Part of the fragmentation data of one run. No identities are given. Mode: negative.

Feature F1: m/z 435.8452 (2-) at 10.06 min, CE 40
78.9579 7
110.9840 7
167.0106 10
267.2333 100
268.2364 15

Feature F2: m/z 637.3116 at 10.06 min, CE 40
78.9578 58
96.9682 5
115.9194 4
152.9948 100
171.0053 5
218.7511 4
267.2335 24
268.2357 4
421.2364 24
464.2794 5
561.3017 4
575.3088 11

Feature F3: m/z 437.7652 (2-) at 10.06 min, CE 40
78.9578 10
110.9839 8
167.0104 9
168.0138 3
169.0149 5
267.2328 53
268.2363 46
269.2393 100
270.2419 5

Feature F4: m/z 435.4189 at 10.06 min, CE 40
78.9578 9
110.9840 7
167.0105 10
267.2332 100
268.2362 6

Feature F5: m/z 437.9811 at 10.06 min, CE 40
78.9578 15
80.9620 3
110.9839 10
112.9883 3
167.0107 9
168.0141 5
169.0148 5
267.2329 53
268.2364 51
269.2393 100
270.2419 8

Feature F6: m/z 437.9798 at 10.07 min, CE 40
78.9578 14
110.9840 9
112.9881 3
167.0103 10
168.0139 4
169.0148 5
217.7822 7
267.2329 52
268.2363 49
269.2392 100
270.2418 7

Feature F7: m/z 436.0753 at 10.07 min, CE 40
78.9578 5
110.9840 5
167.0105 10
267.2336 100
268.2362 22

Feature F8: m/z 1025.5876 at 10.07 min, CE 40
78.9578 66
96.9684 9
150.9791 3
152.9947 100
217.9354 21
267.2326 66
268.2366 4
560.2991 29
1025.5873 34

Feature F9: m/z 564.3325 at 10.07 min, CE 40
78.9578 56
96.9683 4
140.0111 5
152.9947 100
196.0368 4
217.8563 4
217.8845 6
217.9157 23
217.9520 10
218.7598 8
218.7861 4
227.2001 11
255.2319 11
256.2357 6
267.2329 7
268.0598 5
295.2632 32
413.0370 4
447.4420 3
520.2673 7
564.3295 49

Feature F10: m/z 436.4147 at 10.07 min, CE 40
78.9578 11
110.9840 8
167.0104 8
267.2328 26
268.2365 100
269.2389 3

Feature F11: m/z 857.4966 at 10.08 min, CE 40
78.9578 70
110.9839 9
152.9947 86
167.0102 15
208.9511 3
218.7568 6
239.9584 4
253.2171 72
267.2328 67
421.2357 100
422.2366 5
435.2513 52
449.7258 5
557.3024 5

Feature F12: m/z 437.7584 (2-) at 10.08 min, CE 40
78.9578 12
110.9839 9
167.0104 9
168.0143 4
169.0148 5
267.2329 53
268.2362 47
269.2392 100
270.2419 6

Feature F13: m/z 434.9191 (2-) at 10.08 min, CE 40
78.9578 7
110.9839 6
167.0105 9
267.2330 100

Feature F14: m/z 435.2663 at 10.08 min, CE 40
78.9577 11
110.9840 9
167.0104 9
267.2329 100

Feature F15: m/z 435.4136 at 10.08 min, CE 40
78.9578 10
110.9840 8
167.0104 9
267.2331 100
268.2361 4

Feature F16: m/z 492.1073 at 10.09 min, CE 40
78.9578 12
140.0106 4
196.0372 9
295.2641 100

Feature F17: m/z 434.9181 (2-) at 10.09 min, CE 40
78.9578 9
110.9839 7
167.0105 9
267.2329 100

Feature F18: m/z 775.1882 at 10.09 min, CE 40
75.0415 8
112.9844 55
167.0106 18
218.7475 17
234.9094 7
267.2327 100
308.0188 9
375.0904 10
435.2533 25
503.2383 38
707.0568 9

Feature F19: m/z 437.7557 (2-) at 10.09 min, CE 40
78.9577 11
110.9839 9
167.0105 9
168.0140 4
169.0147 5
267.2328 54
268.2363 47
269.2392 100
270.2417 6

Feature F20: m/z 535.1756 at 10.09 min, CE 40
78.9578 57
99.9244 15
100.9319 4
110.9840 10
115.9193 20
116.9272 15
150.9788 2
152.9953 7
163.8952 3
164.9028 3
164.9946 3
167.0095 2
178.8834 21
179.8912 33
180.8993 11
181.9066 2
193.9070 34
194.9147 19
196.8940 35
227.1998 2
236.9245 2
248.9241 2
249.9337 3
266.9347 3
267.2318 7
535.1765 100

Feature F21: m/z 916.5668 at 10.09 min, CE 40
78.9580 22
83.0349 4
140.0109 6
152.9949 10
196.0364 5
224.8516 5
224.8727 6
255.2323 49
295.2638 100
296.2666 6
423.2487 20
492.3100 86
631.0992 4

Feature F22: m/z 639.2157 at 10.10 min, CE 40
78.9579 20
110.9841 8
112.9842 16
115.9197 6
152.9948 12
167.0105 13
185.0212 3
218.2029 5
218.2292 16
267.2328 100
268.2352 3
435.2510 50
503.2384 26

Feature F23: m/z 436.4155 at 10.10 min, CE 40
78.9578 11
110.9840 8
167.0104 9
267.2328 26
268.2365 100
269.2391 4

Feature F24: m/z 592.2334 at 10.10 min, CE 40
78.9578 77
96.9683 6
99.9243 7
114.9479 3
115.9194 6
141.9590 4
152.9947 68
178.8837 11
179.8918 12
180.8986 5
196.8943 17
217.9635 17
235.9180 4
267.2327 100
268.2350 3
292.0584 15
295.2638 15
449.2694 3
532.1908 3
556.2177 3
592.2349 36

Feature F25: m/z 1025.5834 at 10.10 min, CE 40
78.9578 64
96.9683 9
152.9947 100
267.2326 65
560.2982 26
1025.5859 32

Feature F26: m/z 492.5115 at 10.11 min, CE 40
78.9579 12
140.0108 5
196.0374 9
295.2643 100
296.2676 6

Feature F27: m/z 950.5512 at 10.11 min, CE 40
78.9579 26
110.9840 4
140.0109 5
167.0107 6
196.0375 9
267.2331 64
295.2641 100
296.2672 4
435.2515 36
492.3095 81
493.3133 4
950.5536 12

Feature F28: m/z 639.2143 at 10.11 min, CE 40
78.9577 20
110.9840 9
112.9848 16
115.9196 9
130.9434 3
152.9948 21
153.9985 3
167.0111 11
234.9985 3
267.2329 100
267.2655 5
335.2236 3
435.2516 57
503.2381 29
595.3142 4

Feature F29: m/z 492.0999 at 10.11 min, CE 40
78.9579 16
140.0106 4
196.0376 9
295.2643 100

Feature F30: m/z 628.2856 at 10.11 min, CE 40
78.9578 19
112.9841 5
140.0105 5
152.9952 6
196.0374 10
218.7441 7
218.7640 4
267.2329 3
295.2255 4
295.2641 100
296.2682 5
492.3092 55
560.2972 13

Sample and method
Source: Edwardsiella tarda
Mass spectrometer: Agilent 6470A
Medium: M9 minimal medium
Material: Bacterial cells
Time: 5 h
Strain: ATCC 15947
Treatment: control (no arginine)
Sample: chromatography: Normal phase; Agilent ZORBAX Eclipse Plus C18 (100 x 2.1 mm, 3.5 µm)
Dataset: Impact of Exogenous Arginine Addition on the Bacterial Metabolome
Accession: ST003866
